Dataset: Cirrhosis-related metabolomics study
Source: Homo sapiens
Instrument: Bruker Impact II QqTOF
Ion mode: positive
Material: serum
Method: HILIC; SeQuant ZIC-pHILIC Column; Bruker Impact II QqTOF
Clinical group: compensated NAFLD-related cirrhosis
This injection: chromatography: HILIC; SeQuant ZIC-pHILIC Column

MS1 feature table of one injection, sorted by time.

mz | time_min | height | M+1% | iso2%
886.576 | 4.25 | 1.8e3 | - | -
833.577 | 4.25 | 1.8e3 | - | -
788.947 | 4.25 | 1.7e3 | - | -
862.588 | 4.25 | 1.7e3 | - | -
809.368 | 4.25 | 1.6e3 | - | -
797.752 | 4.25 | 1.6e3 | - | -
818.170 | 4.25 | 1.6e3 | - | -
815.172 | 4.25 | 1.6e3 | - | -
133.052 | 4.25 | 1.6e3 | - | -
818.370 | 4.25 | 1.5e3 | - | -
806.765 | 4.25 | 1.5e3 | - | -
774.939 | 4.25 | 1.5e3 | - | -
783.745 | 4.25 | 1.5e3 | - | -
748.725 | 4.25 | 1.5e3 | - | -
800.766 | 4.25 | 1.4e3 | - | -
847.788 | 4.25 | 1.3e3 | - | -
853.197 | 4.25 | 1.3e3 | - | -
785.753 | 4.25 | 1.3e3 | - | -
815.970 | 4.25 | 1.2e3 | - | -
687.481 | 4.25 | 1.2e3 | - | -
800.359 | 4.25 | 1.2e3 | - | -
826.566 | 4.25 | 1.2e3 | - | -
901.628 | 4.25 | 1.1e3 | - | -
890.617 | 4.25 | 1.1e3 | - | -
870.599 | 4.25 | 1.1e3 | 81 | -
797.360 | 4.25 | 1.1e3 | - | -
792.746 | 4.25 | 1.1e3 | - | -
844.189 | 4.25 | 1.0e3 | - | -
757.859 | 4.25 | 1.0e3 | - | -
769.537 | 4.25 | 1.0e3 | - | -
728.308 | 4.25 | 1.0e3 | - | -
912.635 | 4.25 | 1.0e3 | - | -
806.159 | 4.25 | 1.0e3 | - | -
807.358 | 4.25 | 9.6e2 | - | -
767.866 | 4.25 | 9.5e2 | - | -
723.504 | 4.25 | 9.5e2 | - | -
876.808 | 4.25 | 9.1e2 | - | -
738.844 | 4.25 | 8.6e2 | - | -
755.863 | 4.25 | 8.4e2 | - | -
757.129 | 4.30 | 2.2e3 | - | -
786.350 | 4.30 | 2.2e3 | - | -
765.735 | 4.30 | 2.2e3 | - | -
789.151 | 4.30 | 2.1e3 | - | -
806.961 | 4.30 | 2.0e3 | - | -
795.353 | 4.30 | 2.0e3 | - | -
780.346 | 4.30 | 2.0e3 | - | -
768.738 | 4.30 | 2.0e3 | - | -
830.176 | 4.30 | 1.9e3 | - | -
829.982 | 4.30 | 1.9e3 | - | -
826.975 | 4.30 | 1.9e3 | - | -
798.155 | 4.30 | 1.9e3 | - | -
792.354 | 4.30 | 1.9e3 | - | -
742.520 | 4.30 | 1.9e3 | - | -
803.961 | 4.30 | 1.8e3 | - | -
803.759 | 4.30 | 1.8e3 | - | -
833.179 | 4.30 | 1.8e3 | - | -
794.555 | 4.30 | 1.8e3 | - | -
821.173 | 4.30 | 1.8e3 | - | -
733.712 | 4.30 | 1.7e3 | - | -
754.521 | 4.30 | 1.7e3 | - | -
759.734 | 4.30 | 1.7e3 | - | -
780.744 | 4.30 | 1.7e3 | - | -
791.754 | 4.30 | 1.7e3 | - | -
731.346 | 4.30 | 1.7e3 | - | -
879.613 | 4.30 | 1.6e3 | - | -
797.957 | 4.30 | 1.6e3 | - | -
801.156 | 4.30 | 1.6e3 | - | -
769.135 | 4.30 | 1.6e3 | - | -
699.489 | 4.30 | 1.6e3 | - | -
876.607 | 4.30 | 1.6e3 | - | -
709.332 | 4.30 | 1.5e3 | - | -
827.178 | 4.30 | 1.5e3 | - | -
804.157 | 4.30 | 1.5e3 | - | -
853.393 | 4.30 | 1.5e3 | - | -
823.977 | 4.30 | 1.5e3 | - | -
788.752 | 4.30 | 1.4e3 | - | -
844.390 | 4.30 | 1.4e3 | - | -
859.591 | 4.30 | 1.4e3 | - | -
750.693 | 4.30 | 1.4e3 | - | -
888.604 | 4.30 | 1.4e3 | - | -
724.006 | 4.30 | 1.4e3 | - | -
692.318 | 4.30 | 1.4e3 | - | -
730.707 | 4.30 | 1.4e3 | - | -
716.671 | 4.30 | 1.4e3 | - | -
809.166 | 4.30 | 1.4e3 | 81 | -
682.474 | 4.30 | 1.4e3 | - | -
801.357 | 4.30 | 1.3e3 | - | -
772.333 | 4.30 | 1.3e3 | - | -
694.488 | 4.30 | 1.3e3 | 88 | -
812.168 | 4.30 | 1.3e3 | 80 | -
833.379 | 4.30 | 1.3e3 | - | -
862.396 | 4.30 | 1.2e3 | - | -
754.721 | 4.30 | 1.2e3 | - | -
696.985 | 4.30 | 1.2e3 | 94 | -
842.185 | 4.30 | 1.2e3 | - | -
711.663 | 4.30 | 1.2e3 | 119 | -
856.192 | 4.30 | 1.2e3 | - | -
841.982 | 4.30 | 1.2e3 | - | -
862.199 | 4.30 | 1.2e3 | - | -
726.344 | 4.30 | 1.2e3 | 85 | -
827.374 | 4.30 | 1.2e3 | - | -
850.191 | 4.30 | 1.2e3 | - | -
758.027 | 4.30 | 1.1e3 | - | -
804.359 | 4.30 | 1.1e3 | - | -
839.381 | 4.30 | 1.1e3 | - | -
868.205 | 4.30 | 1.1e3 | - | -
714.002 | 4.30 | 1.1e3 | 129 | -
759.338 | 4.30 | 1.0e3 | - | -
721.172 | 4.30 | 1.0e3 | - | -
762.864 | 4.30 | 1.0e3 | - | -
746.185 | 4.30 | 1.0e3 | - | -
738.354 | 4.30 | 9.3e2 | - | -
714.167 | 4.30 | 9.2e2 | - | -
776.939 | 4.30 | 8.8e2 | - | -
721.339 | 4.30 | 8.7e2 | - | -
812.366 | 4.35 | 2.1e3 | - | -
768.935 | 4.35 | 2.1e3 | - | -
838.584 | 4.35 | 2.0e3 | - | -
760.131 | 4.35 | 1.9e3 | - | -
759.932 | 4.35 | 1.9e3 | - | -
794.756 | 4.35 | 1.9e3 | - | -
792.152 | 4.35 | 1.9e3 | - | -
758.571 | 4.35 | 1.9e3 | - | -
806.365 | 4.35 | 1.8e3 | - | -
777.740 | 4.35 | 1.8e3 | - | -
782.950 | 4.35 | 1.8e3 | - | -
762.934 | 4.35 | 1.8e3 | - | -
835.784 | 4.35 | 1.8e3 | - | -
745.718 | 4.35 | 1.8e3 | - | -
832.980 | 4.35 | 1.7e3 | - | -
774.740 | 4.35 | 1.7e3 | - | -
774.145 | 4.35 | 1.7e3 | - | -
830.379 | 4.35 | 1.7e3 | - | -
763.133 | 4.35 | 1.6e3 | - | -
800.961 | 4.35 | 1.6e3 | - | -
798.555 | 4.35 | 1.6e3 | - | -
766.133 | 4.35 | 1.6e3 | - | -
768.342 | 4.35 | 1.5e3 | - | -
838.981 | 4.35 | 1.5e3 | - | -
709.487 | 4.35 | 1.5e3 | - | -
725.503 | 4.35 | 1.5e3 | 53 | -
820.976 | 4.35 | 1.5e3 | 57 | -
826.576 | 4.35 | 1.5e3 | - | -
789.746 | 4.35 | 1.4e3 | - | -
850.391 | 4.35 | 1.4e3 | - | -
753.026 | 4.35 | 1.4e3 | - | -
780.944 | 4.35 | 1.4e3 | - | -
750.525 | 4.35 | 1.4e3 | 95 | -
728.109 | 4.35 | 1.4e3 | - | -
841.788 | 4.35 | 1.4e3 | - | -
823.777 | 4.35 | 1.3e3 | - | -
742.717 | 4.35 | 1.3e3 | - | -
689.985 | 4.35 | 1.3e3 | - | -
728.843 | 4.35 | 1.3e3 | - | -
699.659 | 4.35 | 1.3e3 | - | -
745.918 | 4.35 | 1.3e3 | - | -
841.389 | 4.35 | 1.2e3 | - | -
786.744 | 4.35 | 1.2e3 | - | -
747.920 | 4.35 | 1.2e3 | - | -
742.917 | 4.35 | 1.2e3 | - | -
821.765 | 4.35 | 1.1e3 | - | -
762.337 | 4.35 | 1.1e3 | - | -
748.919 | 4.35 | 9.7e2 | - | -
689.817 | 4.35 | 9.7e2 | - | -
780.546 | 4.40 | 2.4e3 | - | -
946.654 | 4.40 | 2.1e3 | - | -
570.357 | 4.40 | 1.9e3 | - | -
550.385 | 4.40 | 1.9e3 | - | -
506.361 | 4.40 | 1.8e3 | - | -
548.369 | 4.40 | 1.6e3 | - | -
783.941 | 4.40 | 1.4e3 | - | -
711.833 | 4.40 | 1.3e3 | - | -
960.629 | 4.40 | 1.2e3 | - | -
839.180 | 4.40 | 1.1e3 | - | -
740.688 | 4.40 | 1.1e3 | - | -
704.327 | 4.40 | 1.1e3 | 111 | -
685.148 | 4.40 | 1.0e3 | - | -
402.234 | 4.40 | 9.6e2 | - | -
1003.701 | 4.46 | 2.0e3 | - | -
958.612 | 4.46 | 1.6e3 | 74 | -
358.206 | 4.50 | 1.5e3 | - | -
554.395 | 4.50 | 7.5e2 | - | -
267.144 | 4.55 | 2.0e3 | - | -
978.681 | 4.55 | 9.9e2 | - | -
954.582 | 4.60 | 1.9e3 | - | -
429.281 | 4.60 | 1.6e3 | - | -
151.096 | 4.60 | 1.1e3 | - | -
711.671 | 4.60 | 8.7e2 | - | -
482.325 | 4.65 | 2.0e3 | - | -
313.274 | 4.65 | 1.6e3 | - | -
956.595 | 4.65 | 1.3e3 | 50 | -
733.845 | 4.65 | 7.2e2 | - | -
461.266 | 4.65 | 6.8e2 | - | -
943.635 | 4.70 | 1.8e3 | 64 | -
130.065 | 4.70 | 1.4e3 | - | -
754.532 | 4.70 | 8.3e2 | - | -
456.309 | 4.70 | 7.9e2 | - | -
455.295 | 4.70 | 7.3e2 | - | -
314.181 | 4.75 | 1.9e3 | - | -
944.633 | 4.75 | 1.1e3 | - | -
438.270 | 4.75 | 9.2e2 | - | -
176.070 | 4.75 | 7.9e2 | - | -
760.710 | 4.75 | 7.5e2 | - | -
409.234 | 4.75 | 7.4e2 | - | -
698.487 | 4.75 | 7.3e2 | - | -
709.663 | 4.75 | 7.2e2 | - | -
769.135 | 4.75 | 7.1e2 | - | -
797.443 | 4.75 | 5.8e2 | - | -
904.566 | 4.80 | 8.7e2 | - | -
748.352 | 4.80 | 7.9e2 | - | -
412.255 | 4.85 | 1.6e3 | - | -
125.096 | 4.85 | 1.6e3 | - | -
583.325 | 4.85 | 1.5e3 | - | -
955.585 | 4.85 | 1.2e3 | - | -
845.492 | 4.85 | 1.1e3 | - | -
633.256 | 4.85 | 1.0e3 | - | -
821.494 | 4.85 | 9.0e2 | - | -
483.326 | 4.85 | 8.2e2 | - | -
726.840 | 4.85 | 7.8e2 | - | -
191.164 | 4.89 | 1.8e3 | - | -
220.118 | 4.89 | 1.5e3 | - | -
530.280 | 4.89 | 1.5e3 | - | -
193.107 | 4.89 | 1.3e3 | - | -
114.091 | 4.89 | 1.2e3 | - | -
449.310 | 4.89 | 1.0e3 | - | -
765.927 | 4.89 | 9.3e2 | - | -
421.272 | 4.89 | 8.1e2 | - | -
869.492 | 4.89 | 6.0e2 | - | -
865.194 | 4.94 | 6.6e2 | - | -
420.258 | 4.94 | 5.7e2 | - | -
547.304 | 4.99 | 1.6e3 | - | -
584.332 | 4.99 | 9.3e2 | - | -
729.511 | 4.99 | 8.2e2 | - | -
717.000 | 4.99 | 7.6e2 | - | -
709.824 | 4.99 | 5.4e2 | - | -
712.330 | 5.04 | 8.5e2 | - | -
846.497 | 5.04 | 8.0e2 | - | -
716.835 | 5.04 | 7.5e2 | - | -
670.468 | 5.04 | 6.9e2 | - | -
660.163 | 5.09 | 1.0e3 | - | -
823.572 | 5.09 | 9.1e2 | - | -
173.117 | 5.14 | 2.4e3 | - | -
581.240 | 5.14 | 1.8e3 | - | -
558.293 | 5.14 | 1.8e3 | - | -
137.096 | 5.14 | 1.5e3 | - | -
270.155 | 5.14 | 1.4e3 | - | -
702.491 | 5.19 | 1.5e3 | - | -
760.334 | 5.19 | 8.9e2 | - | -
844.982 | 5.24 | 1.4e3 | - | -
546.254 | 5.24 | 1.1e3 | - | -
351.154 | 5.24 | 1.1e3 | - | -
758.195 | 5.29 | 1.8e3 | 94 | -
884.573 | 5.29 | 1.6e3 | - | -
758.027 | 5.29 | 1.5e3 | 108 | -
763.196 | 5.29 | 1.4e3 | - | -
886.579 | 5.29 | 1.4e3 | - | -
774.741 | 5.29 | 9.9e2 | - | -
704.646 | 5.29 | 9.2e2 | - | -
770.534 | 5.34 | 2.0e3 | - | -
191.127 | 5.34 | 2.0e3 | - | -
733.842 | 5.34 | 1.7e3 | - | -
731.509 | 5.34 | 1.7e3 | - | -
228.196 | 5.34 | 1.6e3 | - | -
971.666 | 5.34 | 1.4e3 | - | -
706.995 | 5.34 | 1.3e3 | - | -
711.831 | 5.34 | 1.3e3 | 69 | -
748.686 | 5.34 | 1.3e3 | - | -
743.356 | 5.34 | 9.8e2 | 133 | -
302.104 | 5.39 | 2.2e3 | - | -
719.169 | 5.39 | 1.6e3 | - | -
799.556 | 5.39 | 1.6e3 | 82 | -
868.196 | 5.39 | 1.6e3 | - | -
775.539 | 5.39 | 1.6e3 | - | -
814.458 | 5.39 | 1.6e3 | - | -
888.608 | 5.39 | 1.5e3 | - | -
768.531 | 5.39 | 1.4e3 | - | -
782.377 | 5.39 | 1.4e3 | 94 | -
750.521 | 5.39 | 1.4e3 | 114 | -
804.156 | 5.39 | 1.4e3 | - | -
750.682 | 5.39 | 1.4e3 | 114 | -
885.607 | 5.39 | 1.4e3 | - | -
879.811 | 5.39 | 1.3e3 | - | -
818.765 | 5.39 | 1.3e3 | - | -
740.849 | 5.39 | 1.3e3 | 128 | -
871.201 | 5.39 | 1.3e3 | - | -
876.806 | 5.39 | 1.3e3 | - | -
879.603 | 5.39 | 1.3e3 | - | -
735.360 | 5.39 | 1.3e3 | - | -
792.152 | 5.39 | 1.3e3 | - | -
814.557 | 5.39 | 1.3e3 | - | -
877.203 | 5.39 | 1.2e3 | - | -
780.735 | 5.39 | 1.2e3 | - | -
756.526 | 5.39 | 1.1e3 | - | -
796.551 | 5.39 | 1.1e3 | 95 | -
765.200 | 5.39 | 1.1e3 | 167 | -
801.153 | 5.39 | 1.1e3 | - | -
897.416 | 5.39 | 1.1e3 | - | -
795.147 | 5.39 | 1.1e3 | - | -
777.372 | 5.39 | 1.1e3 | 183 | -
787.051 | 5.39 | 1.1e3 | 123 | -
725.504 | 5.39 | 1.0e3 | - | -
709.163 | 5.39 | 1.0e3 | - | -
711.360 | 5.44 | 2.3e3 | 46 | -
809.561 | 5.44 | 2.3e3 | - | -
239.092 | 5.44 | 2.2e3 | - | -
743.519 | 5.44 | 2.0e3 | 75 | -
132.102 | 5.44 | 1.9e3 | - | -
853.789 | 5.44 | 1.9e3 | - | -
619.239 | 5.44 | 1.9e3 | - | -
738.513 | 5.44 | 1.8e3 | 81 | -
772.539 | 5.44 | 1.8e3 | 84 | -
865.598 | 5.44 | 1.7e3 | - | -
760.859 | 5.44 | 1.7e3 | - | -
787.541 | 5.44 | 1.6e3 | - | -
877.004 | 5.44 | 1.6e3 | - | -
868.003 | 5.44 | 1.5e3 | - | -
414.301 | 5.44 | 1.5e3 | - | -
746.017 | 5.44 | 1.5e3 | 115 | -
824.367 | 5.44 | 1.5e3 | - | -
801.556 | 5.44 | 1.5e3 | 92 | -
871.600 | 5.44 | 1.5e3 | - | -
724.172 | 5.44 | 1.5e3 | - | -
862.397 | 5.44 | 1.4e3 | - | -
694.481 | 5.44 | 1.4e3 | - | -
714.495 | 5.44 | 1.4e3 | - | -
827.374 | 5.44 | 1.4e3 | - | -
900.419 | 5.44 | 1.4e3 | - | -
775.038 | 5.44 | 1.4e3 | 111 | -
719.002 | 5.44 | 1.4e3 | 97 | -
716.834 | 5.44 | 1.4e3 | - | -
865.404 | 5.44 | 1.4e3 | - | -
755.858 | 5.44 | 1.4e3 | - | -
874.205 | 5.44 | 1.3e3 | - | -
883.010 | 5.44 | 1.3e3 | - | -
750.689 | 5.44 | 1.3e3 | 120 | -
772.707 | 5.44 | 1.3e3 | 100 | -
859.792 | 5.44 | 1.3e3 | - | -
736.178 | 5.44 | 1.3e3 | - | -
754.523 | 5.44 | 1.3e3 | - | -
780.207 | 5.44 | 1.3e3 | 168 | -
753.023 | 5.44 | 1.3e3 | 140 | -
800.052 | 5.44 | 1.2e3 | 108 | -
920.632 | 5.44 | 1.2e3 | - | -
767.539 | 5.44 | 1.2e3 | 145 | -
770.038 | 5.44 | 1.2e3 | 83 | -
888.813 | 5.44 | 1.2e3 | - | -
773.537 | 5.44 | 1.2e3 | - | -
726.839 | 5.44 | 1.2e3 | - | -
850.785 | 5.44 | 1.2e3 | - | -
779.542 | 5.44 | 1.2e3 | 129 | -
885.413 | 5.44 | 1.1e3 | - | -
738.356 | 5.44 | 1.1e3 | - | -
723.503 | 5.44 | 1.1e3 | - | -
882.806 | 5.44 | 1.1e3 | - | -
827.169 | 5.44 | 1.1e3 | - | -
821.169 | 5.44 | 1.1e3 | - | -
814.063 | 5.44 | 1.1e3 | 94 | -
856.788 | 5.44 | 1.1e3 | - | -
726.345 | 5.44 | 1.1e3 | 125 | -
909.433 | 5.44 | 9.6e2 | - | -
755.365 | 5.44 | 9.6e2 | 165 | -
807.058 | 5.44 | 9.4e2 | 159 | -
870.607 | 5.44 | 8.9e2 | - | -
806.561 | 5.48 | 2.3e3 | 64 | -
841.585 | 5.48 | 2.0e3 | 56 | 62
859.591 | 5.48 | 1.9e3 | - | -
770.366 | 5.48 | 1.9e3 | 72 | -
804.557 | 5.48 | 1.9e3 | - | -
856.593 | 5.48 | 1.8e3 | - | -
789.716 | 5.48 | 1.8e3 | 83 | -
738.680 | 5.48 | 1.7e3 | 85 | -
815.563 | 5.48 | 1.7e3 | - | -
770.202 | 5.48 | 1.7e3 | 84 | -
868.597 | 5.48 | 1.6e3 | - | -
847.985 | 5.48 | 1.6e3 | - | -
917.639 | 5.48 | 1.6e3 | - | -
762.866 | 5.48 | 1.5e3 | 97 | -
765.368 | 5.48 | 1.5e3 | 91 | -
794.883 | 5.48 | 1.5e3 | - | -
784.543 | 5.48 | 1.5e3 | 76 | -
853.390 | 5.48 | 1.5e3 | - | -
827.572 | 5.48 | 1.5e3 | 82 | -
826.575 | 5.48 | 1.5e3 | - | -
816.564 | 5.48 | 1.5e3 | - | -
780.367 | 5.48 | 1.5e3 | - | -
760.582 | 5.48 | 1.4e3 | - | -
859.393 | 5.48 | 1.4e3 | - | -
891.611 | 5.48 | 1.4e3 | - | -
748.192 | 5.48 | 1.4e3 | - | -
787.710 | 5.48 | 1.4e3 | - | -
741.351 | 5.48 | 1.4e3 | - | -
731.345 | 5.48 | 1.4e3 | 99 | -
794.722 | 5.48 | 1.4e3 | 101 | -
806.891 | 5.48 | 1.4e3 | 85 | -
842.181 | 5.48 | 1.4e3 | - | -
782.877 | 5.48 | 1.3e3 | - | -
877.604 | 5.48 | 1.3e3 | - | -
790.540 | 5.48 | 1.3e3 | - | -
734.010 | 5.48 | 1.3e3 | - | -
729.507 | 5.48 | 1.3e3 | - | -
